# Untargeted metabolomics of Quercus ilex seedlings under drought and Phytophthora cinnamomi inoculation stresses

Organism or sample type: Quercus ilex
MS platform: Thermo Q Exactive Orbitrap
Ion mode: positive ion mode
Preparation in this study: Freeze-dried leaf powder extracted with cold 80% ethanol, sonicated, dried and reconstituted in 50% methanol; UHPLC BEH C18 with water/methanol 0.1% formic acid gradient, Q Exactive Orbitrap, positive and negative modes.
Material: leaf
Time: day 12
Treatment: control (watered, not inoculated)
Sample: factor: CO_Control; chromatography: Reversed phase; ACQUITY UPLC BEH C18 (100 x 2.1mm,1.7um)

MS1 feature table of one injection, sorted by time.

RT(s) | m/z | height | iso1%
512 | 245.1144 | 1.1e7 | 14
512 | 425.2501 | 5.7e6 | 23
512 | 105.0333 | 3.2e6 | 9
512 | 241.2157 | 1.5e6 | 15
513 | 367.2811 | 4.8e6 | 23
514 | 259.1664 | 2.3e6 | -
514 | 531.3494 | 1.8e6 | 31
514 | 805.4331 | 1.6e6 | 46
514 | 235.1689 | 1.6e6 | 16
515 | 275.1612 | 2.7e6 | 18
516 | 274.2735 | 1.4e6 | -
516 | 253.1405 | 2.4e6 | 11
517 | 555.2766 | 8.9e6 | 29
517 | 203.1791 | 6.8e6 | 16
517 | 239.2000 | 2.4e6 | 18
517 | 205.1947 | 2.3e6 | 17
517 | 286.1245 | 2.0e6 | 30
517 | 847.1829 | 6.2e6 | 47
517 | 825.2012 | 5.1e6 | 46
518 | 432.0775 | 1.6e6 | 48
518 | 299.1613 | 7.1e6 | 17
518 | 277.1792 | 1.6e6 | 20
518 | 221.1168 | 2.9e6 | 14
518 | 199.1689 | 1.9e6 | 15
518 | 294.2059 | 1.4e6 | -
518 | 111.1166 | 1.4e6 | -
519 | 425.2502 | 2.3e6 | 22
519 | 437.1926 | 2.2e6 | 29
520 | 221.1895 | 3.0e6 | 17
521 | 553.2607 | 2.0e6 | 30
521 | 805.4330 | 1.6e6 | 46
521 | 125.9860 | 8.5e6 | -
521 | 263.1977 | 7.4e6 | 16
521 | 172.1692 | 3.1e6 | 12
521 | 365.2655 | 2.5e6 | 21
521 | 142.9477 | 2.0e6 | -
521 | 223.2051 | 1.3e6 | 17
522 | 194.1512 | 1.5e6 | -
522 | 367.2811 | 5.1e6 | 22
523 | 673.3910 | 4.1e6 | 40
524 | 135.0800 | 4.3e6 | -
524 | 200.2369 | 9.4e6 | 13
524 | 867.3695 | 3.9e6 | 59
524 | 453.3352 | 3.2e6 | 30
524 | 531.2731 | 1.9e6 | 33
524 | 783.5003 | 1.9e6 | 52
524 | 107.0852 | 1.6e6 | -
524 | 505.1798 | 1.5e6 | 24
525 | 243.0955 | 1.1e7 | 27
525 | 846.4406 | 1.1e7 | 58
525 | 119.0851 | 1.0e7 | 10
525 | 135.0801 | 8.2e6 | 10
525 | 281.1378 | 5.9e6 | 16
525 | 434.1841 | 4.1e6 | 41
525 | 247.5956 | 3.1e6 | 22
525 | 227.0821 | 2.9e6 | 25
525 | 488.2995 | 2.5e6 | 34
525 | 236.0876 | 2.1e6 | 26
525 | 458.2526 | 2.1e6 | 24
525 | 252.1007 | 1.8e6 | 26
525 | 165.0754 | 1.4e6 | -
525 | 460.2683 | 1.0e7 | 29
525 | 474.2840 | 1.0e7 | 30
525 | 499.1628 | 8.2e6 | 25
525 | 476.2633 | 4.8e6 | 34
525 | 483.2479 | 3.3e6 | 30
525 | 299.1484 | 2.8e6 | 14
525 | 462.2477 | 2.7e6 | 22
525 | 444.2370 | 2.5e6 | 28
525 | 483.1855 | 2.0e6 | 37
525 | 447.2563 | 1.4e6 | 19
526 | 446.2528 | 4.6e6 | -
526 | 329.3044 | 1.7e6 | 26
527 | 423.2345 | 3.3e6 | 23
527 | 812.4776 | 1.4e6 | 45
528 | 369.2969 | 9.2e6 | 20
528 | 817.4330 | 6.4e6 | 44
528 | 487.3407 | 2.9e6 | 34
528 | 469.3303 | 2.7e6 | 34
528 | 453.1873 | 1.8e6 | 28
528 | 805.4329 | 1.4e6 | 48
529 | 419.2396 | 1.6e6 | 25
529 | 249.1456 | 2.4e6 | 14
529 | 227.1637 | 1.5e6 | 16
530 | 239.2001 | 5.2e6 | -
530 | 309.2782 | 2.7e6 | 21
530 | 291.2677 | 2.6e6 | 21
530 | 557.2921 | 2.4e6 | 29
530 | 327.2887 | 1.9e6 | 22
531 | 261.1821 | 1.1e7 | 17
531 | 228.1954 | 7.2e6 | 15
531 | 205.1583 | 3.2e6 | 14
531 | 468.3286 | 2.7e6 | -
531 | 331.0993 | 2.3e6 | 13
531 | 175.1478 | 1.7e6 | 16
531 | 471.3461 | 1.2e7 | 33
531 | 635.4143 | 8.2e6 | 38
531 | 881.4189 | 4.8e6 | 44
531 | 797.4668 | 4.3e6 | 46
531 | 819.9505 | 3.4e6 | 17
